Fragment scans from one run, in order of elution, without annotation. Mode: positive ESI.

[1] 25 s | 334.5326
{70.0667 11 | 84.0826 72 | 96.0841 10 | 129.1024 100 | 130.0858 23 | 147.1123 46 | 149.0574 12 | 175.0917 13 | 183.1479 19 | 201.0860 11 | 226.1518 14 | 240.1361 12 | 244.1670 66 | 249.1566 10}

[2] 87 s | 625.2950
{393.9716 3 | 455.9862 3 | 475.9948 4 | 477.9896 5 | 540.0048 14 | 541.0098 2 | 558.0162 5 | 622.0291 100 | 623.0321 24}

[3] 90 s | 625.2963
{331.9537 3 | 393.9709 3 | 413.9763 2 | 455.9878 3 | 475.9932 4 | 477.9899 4 | 540.0054 14 | 541.0080 2 | 558.0191 5 | 622.0294 100 | 623.0316 23}

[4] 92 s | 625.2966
{331.9521 2 | 393.9702 4 | 413.9762 2 | 415.9736 2 | 455.9871 3 | 475.9922 4 | 477.9891 6 | 540.0067 15 | 541.0062 3 | 558.0152 5 | 622.0291 100 | 623.0325 25}

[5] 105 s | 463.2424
{119.0502 7 | 129.1023 16 | 130.1081 4 | 136.0762 100 | 137.0808 10 | 147.0432 6 | 211.1178 4 | 215.1398 9 | 239.1138 6 | 239.1507 11 | 240.1362 11 | 257.1213 4 | 299.1403 8 | 343.2308 5}

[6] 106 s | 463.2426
{91.0558 4 | 119.0505 6 | 129.0666 3 | 129.1024 18 | 136.0760 100 | 137.0803 10 | 146.0946 3 | 181.0958 5 | 211.1224 3 | 215.1393 23 | 239.1525 7 | 240.1330 13 | 292.1298 5 | 299.1388 10}

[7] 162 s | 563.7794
{70.0680 6 | 130.0495 7 | 147.0775 24 | 148.0832 5 | 181.0972 6 | 227.1011 9 | 233.1304 7 | 244.1295 100 | 245.1310 15 | 246.1301 5 | 261.1218 6 | 280.1664 7 | 377.2193 8 | 407.2128 4}

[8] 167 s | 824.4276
{244.1310 7 | 696.3716 4 | 802.4496 12 | 803.4431 4 | 824.4252 100}

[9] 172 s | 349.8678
{72.0837 9 | 84.0826 14 | 104.0527 15 | 110.0964 5 | 129.1026 100 | 130.1047 5 | 155.1169 6 | 158.1016 5 | 189.0712 7 | 201.0886 5 | 212.1408 4 | 216.1339 22 | 315.2113 6 | 347.1929 10}

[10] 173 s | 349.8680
{72.0825 9 | 84.0819 12 | 85.0844 5 | 104.0548 11 | 129.1030 100 | 130.1105 5 | 155.1180 6 | 157.0967 5 | 158.1009 4 | 198.1257 5 | 201.0852 5 | 216.1322 21 | 315.2071 5 | 347.1913 5}

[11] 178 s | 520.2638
{129.1030 36 | 136.0768 100 | 137.0809 9 | 146.0614 21 | 191.0824 13 | 215.1387 37 | 233.0900 15 | 239.1493 15 | 240.1350 23 | 250.1184 55 | 251.1216 11 | 292.1288 12 | 337.1197 10 | 343.2335 10}

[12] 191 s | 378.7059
{70.0673 18 | 84.0825 33 | 110.0719 100 | 120.0810 14 | 129.1025 60 | 166.0611 29 | 176.1193 11 | 209.0923 14 | 223.1551 13 | 224.1760 12 | 234.1237 14 | 235.1205 15 | 251.1507 14 | 263.1392 45}

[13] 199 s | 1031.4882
{199.1077 14 | 369.1769 12 | 459.2454 86 | 460.2454 27 | 537.2327 9 | 555.2401 23 | 556.2480 10 | 573.2509 22 | 574.2570 9 | 845.4271 21 | 846.4367 11 | 884.4307 13 | 1028.4683 11 | 1031.4928 100}

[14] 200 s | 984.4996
{157.0980 9 | 185.0924 8 | 329.1826 6 | 411.1868 13 | 412.1917 6 | 437.2446 5 | 524.2729 15 | 525.2719 6 | 638.3128 9 | 739.3603 10 | 820.4236 9 | 838.4312 15 | 839.4297 8 | 984.4997 100}

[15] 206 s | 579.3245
{70.0672 3 | 129.1026 4 | 130.0507 5 | 147.0769 28 | 169.1336 3 | 227.1022 9 | 244.1293 100 | 245.1324 13 | 246.1340 3 | 435.1867 3 | 452.2159 4 | 521.2742 3 | 534.2590 2 | 551.2820 4}

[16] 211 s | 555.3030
{129.1026 21 | 132.1044 7 | 136.0763 100 | 137.0786 12 | 169.1343 14 | 181.0970 5 | 197.1292 8 | 203.1404 5 | 239.1514 6 | 240.1344 10 | 257.1204 5 | 268.1668 6 | 299.1393 19 | 399.2591 7}

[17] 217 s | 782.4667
{183.1515 8 | 188.1010 8 | 197.1620 10 | 228.1702 9 | 244.1297 100 | 245.1365 13 | 323.2409 10 | 341.2526 17 | 425.2429 9 | 504.2477 14 | 524.3159 8 | 537.3710 11 | 720.4436 16 | 782.4649 48}

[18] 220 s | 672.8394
{129.1030 55 | 136.0765 42 | 187.1074 100 | 230.1382 56 | 233.1286 46 | 244.1299 19 | 261.1224 41 | 309.1795 19 | 424.1889 25 | 495.2223 16 | 631.3171 17 | 645.8240 14 | 654.8290 22 | 655.3276 18}

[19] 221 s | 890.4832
{171.1124 33 | 217.1178 59 | 300.1547 36 | 452.2123 40 | 470.2250 100 | 488.2354 39 | 551.2813 23 | 569.2912 65 | 570.2933 27 | 587.3021 48 | 640.3323 41 | 658.3434 58 | 759.3870 27 | 890.4837 74}

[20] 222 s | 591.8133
{70.0671 15 | 129.1029 51 | 136.0761 54 | 183.1502 26 | 187.1082 76 | 200.1399 17 | 211.1437 29 | 233.1287 100 | 234.1321 16 | 261.1236 87 | 262.1264 14 | 405.2141 15 | 424.1870 41 | 495.2247 21}

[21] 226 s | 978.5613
{244.1310 23 | 245.1318 5 | 426.2352 7 | 440.2497 32 | 441.2531 6 | 523.2838 6 | 539.3154 14 | 553.3392 6 | 622.3636 6 | 636.3677 6 | 735.4370 21 | 736.4424 10 | 976.5658 5 | 978.5591 100}

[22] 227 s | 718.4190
{147.0768 16 | 169.1343 34 | 185.1652 17 | 197.1290 17 | 213.1606 12 | 226.1189 12 | 244.1296 100 | 245.1328 15 | 354.2129 15 | 425.2497 13 | 504.2471 12 | 514.2827 19 | 524.3201 21 | 612.8420 13}

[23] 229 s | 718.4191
{147.0747 11 | 169.1326 21 | 185.1647 10 | 197.1277 20 | 213.1613 15 | 226.1198 20 | 227.1022 11 | 244.1289 100 | 354.2129 12 | 425.2537 15 | 504.2450 24 | 524.3182 18 | 612.3345 13 | 621.3687 10}

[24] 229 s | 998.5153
{226.1197 36 | 355.1602 68 | 454.2300 59 | 455.2339 16 | 525.2675 29 | 567.3154 17 | 624.3355 50 | 625.3364 21 | 737.4195 37 | 738.4202 13 | 828.4104 71 | 829.4139 31 | 981.4844 14 | 998.5147 100}

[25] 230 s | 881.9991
{129.1032 14 | 147.0775 10 | 244.1294 100 | 245.1321 12 | 398.2401 10 | 408.2236 12 | 426.2354 33 | 504.2448 25 | 511.3247 13 | 524.3175 12 | 539.3177 34 | 720.4384 11 | 735.4399 14 | 881.9996 87}

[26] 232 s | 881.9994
{129.1026 16 | 244.1290 100 | 245.1329 13 | 398.2406 13 | 408.2238 13 | 426.2345 32 | 504.2463 20 | 511.3224 11 | 524.3151 11 | 539.3190 26 | 540.3226 12 | 720.4391 12 | 735.4415 12 | 881.9998 54}

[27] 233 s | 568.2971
{70.0678 13 | 129.1012 20 | 169.1342 80 | 197.1283 29 | 198.1264 11 | 213.0870 11 | 226.1192 26 | 230.1142 100 | 231.1140 12 | 328.2216 27 | 338.1357 18 | 339.2045 29 | 409.2068 11 | 468.2453 30}

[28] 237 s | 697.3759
{86.0978 16 | 175.1200 24 | 201.1232 59 | 229.1198 18 | 387.2719 17 | 477.7860 15 | 491.7865 25 | 534.3310 23 | 590.8730 22 | 639.8762 17 | 648.3856 84 | 648.8874 100 | 649.3902 30 | 697.3763 65}

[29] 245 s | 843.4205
{129.1022 38 | 187.1093 35 | 229.0931 46 | 233.1300 34 | 246.1167 23 | 261.1250 49 | 315.2047 23 | 340.1267 30 | 357.1524 100 | 424.1884 37 | 495.2245 23 | 504.2225 77 | 617.3024 29 | 623.3187 37}

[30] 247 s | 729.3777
{129.1028 41 | 187.1078 59 | 230.1302 19 | 231.1139 53 | 233.1287 85 | 248.1402 100 | 249.1435 19 | 258.1245 21 | 261.1236 77 | 276.1346 71 | 389.2195 40 | 424.1879 46 | 495.2239 29 | 623.3206 26}

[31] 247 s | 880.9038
{212.1030 34 | 217.0830 24 | 235.0931 39 | 331.1240 26 | 349.1367 27 | 534.2195 33 | 605.2119 33 | 605.2533 47 | 622.2336 47 | 690.3475 31 | 718.3419 100 | 719.3411 52 | 832.3705 52 | 833.3787 21}

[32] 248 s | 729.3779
{129.1031 34 | 187.1074 47 | 231.1135 56 | 233.1289 90 | 248.1404 100 | 249.1428 21 | 258.1234 25 | 261.1250 80 | 276.1336 57 | 371.2089 25 | 389.2197 40 | 424.1888 53 | 495.2224 25 | 623.3224 24}

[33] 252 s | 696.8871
{136.0748 55 | 167.0816 20 | 169.1340 100 | 197.1288 44 | 212.1040 26 | 219.1365 20 | 230.1148 57 | 240.1030 22 | 258.1083 36 | 338.1397 21 | 437.2037 20 | 568.3335 37 | 568.8376 41 | 688.3808 32}

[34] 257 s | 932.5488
{183.1498 8 | 211.1448 14 | 339.2043 22 | 391.1994 11 | 452.2880 20 | 502.2686 14 | 587.3580 7 | 601.3356 11 | 615.3528 22 | 616.3529 9 | 714.4215 30 | 715.4258 14 | 827.5074 16 | 932.5475 100}

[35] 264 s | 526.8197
{70.0671 39 | 127.0881 41 | 155.0824 57 | 183.1509 56 | 211.1460 31 | 317.1964 22 | 342.2068 100 | 342.7059 45 | 390.7303 87 | 391.2321 52 | 404.7305 93 | 405.2316 56 | 410.2533 47 | 467.2772 30}

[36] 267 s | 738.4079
{231.1723 100 | 263.1419 78 | 395.2084 61 | 410.2129 50 | 443.7324 41 | 458.7419 49 | 500.2770 85 | 515.2823 78 | 515.7835 47 | 571.8242 42 | 615.3607 51 | 615.8596 66 | 630.3634 61 | 630.8672 66}

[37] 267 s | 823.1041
{120.0833 6 | 155.0818 11 | 183.1501 11 | 213.0881 12 | 217.1329 8 | 230.1153 100 | 231.1181 14 | 240.1728 6 | 245.1286 12 | 252.1369 7 | 337.2262 29 | 365.2226 20 | 594.3210 6 | 609.3439 9}

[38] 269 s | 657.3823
{86.0983 54 | 183.1516 59 | 211.1457 51 | 231.1722 100 | 395.2098 100 | 395.7108 50 | 410.2165 63 | 419.2196 86 | 443.7358 50 | 458.7418 46 | 467.7470 55 | 500.2778 64 | 515.2835 46 | 524.2894 42}

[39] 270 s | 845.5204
{183.1499 30 | 211.1470 44 | 231.1723 33 | 339.2055 42 | 404.7310 77 | 405.2286 45 | 452.2885 48 | 461.2726 38 | 502.2716 29 | 517.8168 37 | 576.3542 46 | 615.3543 38 | 711.4036 34 | 845.5210 100}

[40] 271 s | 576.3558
{86.0988 25 | 155.0835 26 | 183.1514 36 | 211.1464 18 | 231.1728 35 | 342.2070 41 | 342.7081 17 | 356.2045 19 | 390.7337 55 | 391.2350 30 | 404.7310 100 | 405.2325 53 | 410.2556 25 | 447.2761 24}

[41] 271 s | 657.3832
{86.0989 41 | 183.1510 44 | 211.1465 43 | 231.1733 100 | 395.2094 68 | 405.2258 50 | 410.2180 45 | 419.2209 78 | 441.3146 40 | 443.7364 51 | 458.7418 58 | 467.7463 47 | 500.2810 45 | 515.2852 39}

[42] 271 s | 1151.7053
{155.0836 1 | 410.2546 1 | 441.3119 1 | 682.4033 1 | 1052.6348 1 | 1134.6716 1 | 1151.7061 100}

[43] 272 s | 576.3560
{86.0988 37 | 155.0838 36 | 183.1513 39 | 211.1460 19 | 231.1728 36 | 342.2068 43 | 342.7080 19 | 356.2048 19 | 390.7335 59 | 391.2351 32 | 404.7310 100 | 405.2323 56 | 410.2549 28 | 447.2761 24}

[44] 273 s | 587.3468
{70.0692 6 | 127.0887 7 | 129.1042 7 | 136.0777 9 | 155.0822 11 | 169.1357 7 | 183.1530 8 | 326.1719 6 | 392.2040 5 | 481.2669 10 | 537.8143 34 | 538.3135 11 | 538.8058 11 | 587.3485 100}

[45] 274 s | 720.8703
{86.0985 12 | 129.1040 31 | 136.0773 15 | 187.1099 36 | 200.1418 11 | 233.1306 100 | 234.1336 20 | 261.1253 61 | 315.2058 11 | 405.2173 16 | 424.1907 37 | 495.2283 24 | 535.2755 11 | 623.3254 23}

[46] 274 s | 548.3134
{86.0991 25 | 136.0777 100 | 183.1505 49 | 211.1457 35 | 242.1537 13 | 249.1613 37 | 264.1361 18 | 277.1555 15 | 292.1313 18 | 339.2066 89 | 340.2087 28 | 391.2005 12 | 474.2789 11 | 502.2738 33}

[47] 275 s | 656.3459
{101.0728 18 | 130.0678 28 | 132.1024 11 | 183.1149 11 | 231.1741 11 | 270.1282 44 | 280.1105 12 | 297.1220 39 | 298.1205 65 | 309.1252 11 | 315.1491 15 | 426.1801 100 | 427.1839 33 | 525.2563 10}

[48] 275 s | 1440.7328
{233.1295 18 | 261.1273 8 | 315.2057 12 | 424.1938 12 | 469.2456 13 | 495.2294 16 | 521.2472 6 | 604.3143 6 | 623.3220 21 | 624.3228 10 | 632.3149 18 | 656.3174 7 | 883.4422 9 | 1440.7329 100}

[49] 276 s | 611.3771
{86.0988 29 | 183.1498 38 | 211.1467 27 | 231.1716 50 | 269.1633 25 | 317.6901 24 | 377.2282 58 | 377.7291 30 | 391.2246 100 | 391.7273 59 | 439.7523 71 | 440.2530 37 | 480.2959 25 | 496.2961 49}

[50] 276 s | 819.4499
{200.1046 13 | 201.1081 16 | 229.1039 17 | 339.2068 32 | 342.1885 33 | 410.2440 27 | 470.2488 41 | 471.2505 13 | 478.2703 12 | 513.2875 12 | 541.2856 45 | 542.2883 16 | 688.3555 20 | 819.4521 100}

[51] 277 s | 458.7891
{70.0681 15 | 86.1012 12 | 110.0730 68 | 200.1409 14 | 223.1560 26 | 229.1562 61 | 230.1593 15 | 233.1417 20 | 251.1521 18 | 347.1852 34 | 348.1870 22 | 365.1959 100 | 366.1997 27 | 374.2179 10}

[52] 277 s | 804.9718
{159.0935 100 | 298.1220 43 | 315.1485 73 | 355.7050 39 | 412.2469 53 | 412.7480 26 | 468.7897 27 | 532.8177 34 | 625.8583 28 | 689.8899 41 | 690.3926 36 | 710.4016 51 | 739.4228 35 | 739.9264 33}

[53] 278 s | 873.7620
{159.0937 22 | 183.1511 83 | 188.0724 100 | 205.0995 64 | 211.1471 56 | 212.1043 30 | 318.1842 27 | 415.2389 99 | 416.2404 30 | 534.2234 21 | 605.2597 36 | 690.3565 18 | 718.3463 69 | 719.3505 25}

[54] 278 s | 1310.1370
{183.1519 9 | 211.1464 16 | 415.2374 57 | 416.2419 14 | 534.2245 11 | 546.2761 7 | 605.2617 26 | 606.2629 9 | 647.3126 8 | 690.3530 14 | 718.3464 50 | 719.3499 17 | 929.4423 7 | 1310.1381 100}

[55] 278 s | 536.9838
{84.0468 14 | 86.0991 21 | 101.0730 17 | 130.0665 31 | 132.1040 17 | 159.0933 100 | 242.1548 34 | 256.1542 14 | 270.1259 15 | 300.1854 14 | 315.1470 16 | 327.2173 21 | 412.2453 14 | 414.2485 18}

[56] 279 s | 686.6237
{70.0672 18 | 101.0724 20 | 110.0729 20 | 120.0830 34 | 183.1510 33 | 211.1462 33 | 217.1203 76 | 234.1270 32 | 251.1534 22 | 314.1740 100 | 359.1757 28 | 377.1842 19 | 442.2471 20 | 472.2588 23}

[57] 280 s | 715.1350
{110.0736 30 | 183.1510 21 | 211.1472 31 | 217.1195 74 | 218.1250 12 | 314.1737 100 | 315.1776 23 | 336.1571 13 | 443.2069 13 | 473.2160 18 | 491.2295 16 | 556.2939 16 | 586.3013 17 | 604.3137 18}

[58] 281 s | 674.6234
{70.0679 16 | 110.0734 47 | 183.1520 39 | 211.1473 28 | 217.1209 86 | 223.1584 23 | 251.1530 23 | 314.1753 81 | 347.1891 20 | 363.1823 16 | 365.1981 100 | 366.2018 21 | 393.2405 24 | 478.2835 59}

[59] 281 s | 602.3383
{86.0994 24 | 101.0737 19 | 120.0825 100 | 147.0793 14 | 233.1673 14 | 245.1891 26 | 272.1383 21 | 293.1652 25 | 307.1645 13 | 371.1933 41 | 371.6967 18 | 403.1824 58 | 406.7142 21 | 585.3251 28}

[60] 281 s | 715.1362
{70.0683 16 | 110.0714 23 | 183.1510 37 | 211.1483 22 | 217.1207 80 | 251.1514 14 | 314.1742 100 | 315.1804 15 | 363.1850 16 | 443.2066 15 | 473.2202 21 | 491.2303 18 | 586.3040 14 | 604.3162 14}

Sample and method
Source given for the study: food metagenome
Instrument: maXis
Extract: ethanol
Material: yogurt
Method: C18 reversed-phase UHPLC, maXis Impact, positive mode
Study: Sytem wide MS class 2018 FoodOmics - Full
Tags: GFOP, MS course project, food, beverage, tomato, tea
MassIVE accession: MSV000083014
